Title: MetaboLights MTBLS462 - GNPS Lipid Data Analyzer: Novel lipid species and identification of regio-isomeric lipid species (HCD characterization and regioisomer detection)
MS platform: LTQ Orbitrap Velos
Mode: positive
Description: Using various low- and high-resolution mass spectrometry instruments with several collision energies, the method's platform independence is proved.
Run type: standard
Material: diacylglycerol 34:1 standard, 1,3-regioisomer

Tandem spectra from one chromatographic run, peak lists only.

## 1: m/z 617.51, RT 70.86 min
211.1845 22
270.3103 30
279.3504 33
298.3455 20
307.2632 49
319.7685 19
358.1555 43
361.4098 36
484.2168 31
504.0020 24
531.2066 24
543.5545 24
549.2898 44
549.9844 100
571.0674 25
572.5682 21
599.5320 71
600.6511 36

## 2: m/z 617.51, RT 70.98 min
267.1468 47
283.2646 21
289.2334 19
359.0641 30
416.4221 40
425.0081 35
439.5174 27
460.2812 65
491.9285 22
539.2600 24
549.1013 17
549.9338 27
571.6284 36
572.7037 57
582.4105 23
589.4293 24
595.1439 62
599.6310 100

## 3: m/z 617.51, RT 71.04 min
285.2085 17
311.3083 21
353.2866 33
362.3379 15
382.4388 12
460.4303 18
467.7919 12
473.9347 18
480.3553 13
517.8748 22
527.7528 12
549.3481 25
557.2632 13
571.3548 10
572.2228 30
599.7277 100
600.7241 14
605.3107 19

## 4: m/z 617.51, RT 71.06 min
263.2976 21
265.2280 21
283.2833 30
296.7789 33
312.3705 34
361.2174 24
403.3606 57
417.2066 33
418.1971 20
425.2758 22
430.8766 21
467.4753 24
487.4492 15
524.9553 32
549.2065 25
572.2381 20
599.3737 82
600.9031 100

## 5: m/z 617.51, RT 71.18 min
230.0993 31
257.2637 19
283.1385 15
311.1160 15
327.1101 50
333.2065 16
360.2859 17
412.9599 22
418.4570 24
460.3591 20
477.3665 15
541.8055 13
554.3754 33
561.3608 39
575.6237 15
597.0391 18
599.9240 100
600.6028 14

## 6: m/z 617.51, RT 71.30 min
288.1120 32
297.1642 26
312.3767 49
361.0159 22
417.2320 16
443.3427 25
482.3390 22
489.4884 22
505.5312 34
548.8000 35
554.4329 21
557.0101 20
571.2120 30
572.4689 45
575.2736 35
595.9962 29
599.4083 63
600.5121 100

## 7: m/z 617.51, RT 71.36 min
283.2848 25
284.2253 16
297.1348 12
311.2786 14
312.3156 32
335.3643 13
361.2449 12
481.8071 8
487.4550 19
491.5918 27
533.6681 11
549.3327 14
561.2689 13
571.3720 25
597.1860 13
599.7182 100
600.6262 61
605.1212 14

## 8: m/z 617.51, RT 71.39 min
237.0764 22
265.0948 24
283.0450 20
284.1784 26
297.2115 36
311.3164 75
312.2168 33
357.1476 39
361.3483 28
416.9248 100
418.2599 35
435.3314 21
459.9169 23
557.5149 44
572.4858 25
595.0851 27
599.6876 80
600.4739 39

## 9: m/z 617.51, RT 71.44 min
153.8808 19
283.2619 81
284.2373 33
312.2206 14
339.3920 20
371.2684 18
415.7731 13
417.4253 30
471.2947 15
481.8907 13
533.5848 26
548.9509 23
549.6275 100
553.4363 13
557.4713 28
599.6167 39
600.7007 88
606.5306 16

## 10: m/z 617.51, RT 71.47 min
283.2778 41
284.3275 64
312.1270 32
342.3658 33
417.2613 82
445.5179 25
447.8619 42
481.9351 30
491.3317 25
525.5310 33
536.5330 69
549.1878 38
561.4614 94
573.4511 53
579.2775 31
599.7372 100
600.6423 72
605.1357 24

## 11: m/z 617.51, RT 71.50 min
284.2850 89
311.3578 24
312.3635 62
315.2448 12
359.0363 23
361.2492 41
363.0926 30
406.3174 30
416.2428 35
417.2486 29
482.2339 18
548.5889 18
554.4648 14
572.3903 64
589.7191 23
597.0148 22
599.5128 100
600.3794 81

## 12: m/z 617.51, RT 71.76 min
165.0810 13
253.1016 13
284.3528 16
297.1701 31
375.8254 14
402.4431 15
416.4281 12
421.3206 28
431.4281 15
441.2460 16
460.5583 43
504.9847 21
517.1393 13
549.3594 15
554.5689 48
557.0511 17
599.5215 100
600.5436 17

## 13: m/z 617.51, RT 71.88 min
182.9907 13
183.8678 18
313.2465 12
319.1952 19
339.3293 15
361.3750 50
407.2343 16
415.9009 32
417.1903 37
447.1953 11
491.3316 32
493.0757 10
511.0546 10
519.5027 22
544.2738 21
549.3076 35
571.9087 19
599.5830 100

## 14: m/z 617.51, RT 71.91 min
311.3701 26
342.3629 23
358.1328 16
360.1073 14
362.0620 30
381.3813 23
473.5054 16
524.9380 25
526.3226 43
532.3777 14
533.0752 32
533.6819 15
535.5985 23
549.7623 39
572.4243 36
599.5107 100
600.4507 89
601.5048 51

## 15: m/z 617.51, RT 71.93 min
233.0099 12
257.2600 18
291.2641 12
311.2885 25
367.2792 14
416.3125 30
417.3429 18
418.3633 8
459.4762 9
529.0741 15
549.1345 25
557.5165 13
559.5470 27
575.5226 12
581.5085 17
599.6021 100
600.6759 33
605.1476 12

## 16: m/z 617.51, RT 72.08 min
280.1949 24
309.1836 42
311.1901 25
360.1156 33
361.0882 59
374.4234 41
387.3241 33
393.3411 35
427.4995 26
461.5528 31
545.5779 25
554.5430 34
573.6135 22
575.2785 36
589.8523 63
599.5439 100
600.3983 72
603.2194 50

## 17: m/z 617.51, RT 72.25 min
342.4254 50
361.1877 16
372.2657 17
397.1460 16
406.4958 20
417.1862 15
418.0838 22
419.1682 12
443.1847 25
525.2399 27
549.1926 13
554.4896 14
567.5350 17
572.4347 21
584.1924 43
599.5502 100
600.6607 32
606.0186 21

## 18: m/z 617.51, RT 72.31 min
195.1465 18
224.0847 12
337.4094 12
399.2531 11
416.4488 13
418.2990 68
447.2555 14
471.5056 23
482.0357 28
524.8538 18
550.2084 15
561.3068 12
574.6123 12
575.3264 16
587.4172 12
590.2469 23
599.5165 100
600.5095 37

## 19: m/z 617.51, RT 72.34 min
307.0365 23
352.3306 24
367.8453 46
372.2572 23
418.2667 35
421.8336 27
452.7666 24
460.4010 24
481.8322 39
503.5330 24
524.8551 65
527.4449 24
547.4919 33
549.4423 46
571.1776 71
599.7901 49
600.4579 100
602.2531 37

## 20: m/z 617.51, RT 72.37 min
177.1284 13
189.1113 13
329.3590 23
395.2229 30
413.9352 34
416.2740 15
417.2233 18
418.3706 41
427.6706 18
431.1269 12
460.3129 19
549.8124 51
559.5764 22
571.6699 34
572.4686 16
599.5219 52
600.3932 100
601.1555 16

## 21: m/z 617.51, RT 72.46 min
200.0507 23
283.2436 43
311.2752 25
335.3535 20
369.8674 30
415.2642 41
416.3216 22
417.3203 42
460.4116 32
481.2376 21
492.0272 31
554.1872 44
561.3928 23
576.0579 28
592.0977 58
599.5729 100
600.4512 42
602.4071 24

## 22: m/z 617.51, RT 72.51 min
266.2052 32
282.2655 22
312.1720 44
359.2025 27
360.1084 24
416.3537 25
459.2258 23
472.3276 17
481.1901 22
503.4740 18
543.2675 20
549.2871 18
560.2617 18
571.5291 41
573.2399 40
589.3578 22
599.4678 100
600.4706 75

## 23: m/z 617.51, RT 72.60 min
195.0618 18
266.2845 21
283.3349 27
311.3351 34
319.2310 23
336.8571 27
361.3448 32
379.2159 18
413.4820 33
415.3230 32
448.2958 24
482.1072 17
517.0984 78
543.2064 39
549.7802 18
572.2824 24
599.2812 61
600.3597 100

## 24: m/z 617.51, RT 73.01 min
237.2735 11
255.0894 36
359.3298 14
361.2567 22
365.3178 12
503.3371 18
508.4123 15
511.0638 13
549.2445 37
549.8475 15
557.5975 17
561.3017 16
575.9109 18
593.2629 19
594.4216 14
596.2090 19
599.4048 100
600.3448 17

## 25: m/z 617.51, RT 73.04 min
195.0783 15
222.1628 15
310.3506 18
399.4155 15
415.4174 24
494.8604 20
515.4691 25
535.3387 17
549.2364 20
550.1625 49
557.5038 32
571.4129 15
572.0984 18
573.4526 23
582.4207 32
589.2983 14
599.4468 100
600.2562 35

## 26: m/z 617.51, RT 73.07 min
250.2055 19
280.2848 100
311.2724 19
317.2893 25
415.3434 42
416.1754 29
417.2918 19
482.0802 89
525.0869 52
549.8355 32
561.4749 42
567.7271 20
571.5179 33
575.2297 38
584.1859 18
589.6912 49
592.1271 19
599.9344 37

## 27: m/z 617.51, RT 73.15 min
220.8463 17
250.1660 35
272.8827 20
310.2973 14
328.2271 16
349.4108 20
415.4664 18
416.2840 21
417.3251 24
418.3763 21
481.6618 41
487.5702 21
549.1946 41
559.8016 20
561.5532 14
571.3432 14
572.4581 19
599.6552 100

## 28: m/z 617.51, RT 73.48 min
295.1142 16
298.3333 19
299.2312 18
305.3062 33
321.2667 11
358.9669 18
361.3004 13
415.3596 24
417.3476 11
515.4576 11
549.1794 17
571.5317 17
591.3578 21
599.5526 100
600.4356 15
602.0643 11
603.4594 28
609.1647 13

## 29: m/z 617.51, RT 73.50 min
313.2379 30
333.1680 17
365.3320 16
409.1637 19
411.0952 25
418.2004 9
461.5057 18
473.3593 22
481.1820 18
511.8428 17
530.2589 16
549.1948 11
549.9579 23
554.1981 9
589.7675 15
599.4603 100
600.5840 9
608.1803 9

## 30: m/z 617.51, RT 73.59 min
177.1856 49
309.3758 27
360.3622 33
392.6861 31
417.3379 63
459.2828 24
463.5369 20
481.3028 27
527.8904 19
533.6118 33
541.9128 29
544.5579 19
547.4196 41
559.4792 43
571.3458 30
572.9718 18
599.6373 100
600.8745 39

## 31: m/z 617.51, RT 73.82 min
184.1121 15
187.1709 22
358.2657 14
361.1854 39
390.1604 21
417.4674 65
418.3674 26
439.9190 22
477.6792 64
525.6386 19
549.3721 51
559.5931 19
571.7028 45
573.1363 25
599.5652 100
600.3920 37
605.2063 20
610.2217 24

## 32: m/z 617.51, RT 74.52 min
191.1938 41
215.1721 19
239.2799 48
252.1831 73
358.2795 25
361.3881 25
362.1188 22
417.3028 16
418.4201 49
471.3066 16
476.4602 22
494.6512 23
550.0794 38
572.8345 47
592.1196 13
596.3807 26
599.4360 100
600.4653 72

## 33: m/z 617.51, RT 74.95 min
291.1822 100
316.2544 29
329.1725 23
362.9931 23
371.2852 26
393.2835 43
473.4138 25
481.9330 56
492.2652 31
545.4700 25
561.5316 29
573.1639 43
574.4434 25
581.4403 55
599.4316 33
600.6274 42
601.3388 45
605.3919 22

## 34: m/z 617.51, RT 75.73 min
205.1125 31
359.2061 23
360.2126 34
416.2357 39
417.2411 33
455.3830 26
481.8842 30
532.4113 40
533.5067 36
536.6468 22
549.8301 25
557.6792 40
567.5673 31
571.9784 81
595.1141 30
599.6859 100
600.5424 54
601.3950 28

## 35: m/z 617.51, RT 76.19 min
185.1727 13
311.3409 10
315.2589 14
336.9435 12
361.3325 9
416.3098 15
417.2089 32
497.4344 10
529.4164 10
536.4227 17
549.2103 29
550.0961 16
554.4552 12
559.1929 11
561.2495 16
599.6886 100
600.4403 28
603.2130 16

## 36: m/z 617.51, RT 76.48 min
291.7779 20
346.2674 33
377.2419 33
418.4780 18
426.4230 31
460.4199 38
481.3431 22
553.9040 47
557.6255 26
572.3293 76
574.2766 27
575.6806 26
582.0115 22
589.3534 31
599.7281 57
600.5777 100
602.5775 20
605.3017 35

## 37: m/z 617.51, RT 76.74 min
227.0618 35
235.2352 26
358.0940 23
359.1558 21
381.1275 27
462.7447 27
479.5252 28
493.4148 29
498.5503 34
549.3392 92
549.9697 100
554.3156 24
557.4590 49
565.7738 23
571.9454 39
575.4144 95
599.5941 85
605.1144 28

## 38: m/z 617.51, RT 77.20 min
325.2419 32
357.2855 22
359.3760 23
391.3366 26
417.2960 18
430.4147 21
462.2149 19
481.1785 20
510.3463 24
518.3071 24
529.2971 36
557.2781 27
567.5704 100
572.5129 23
589.6050 20
599.6497 42
600.3751 23
605.1929 25

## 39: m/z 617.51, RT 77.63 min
177.0923 10
219.0983 15
371.2221 18
388.4209 25
415.2292 10
416.3707 16
417.3489 27
418.3174 30
427.4230 17
525.5091 15
529.6578 11
534.3763 12
549.5922 24
567.8157 23
599.6048 100
600.2394 19
600.9825 25
602.4335 13

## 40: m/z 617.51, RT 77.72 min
251.2378 19
256.2037 100
263.2577 29
327.2067 24
335.3651 44
358.1558 29
367.2655 18
416.2614 30
418.4577 22
467.8834 29
481.3324 17
482.0054 22
581.4865 23
589.2328 31
596.2719 19
599.6650 67
600.4583 63
602.8858 29

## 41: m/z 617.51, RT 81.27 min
178.0856 10
191.1177 15
265.2319 13
307.1254 10
319.3525 14
391.2571 18
417.1610 12
423.3840 13
549.8560 30
553.1801 15
559.4479 26
571.9236 15
581.6414 16
589.1355 25
597.1308 20
599.4096 100
600.7432 29
603.2233 18
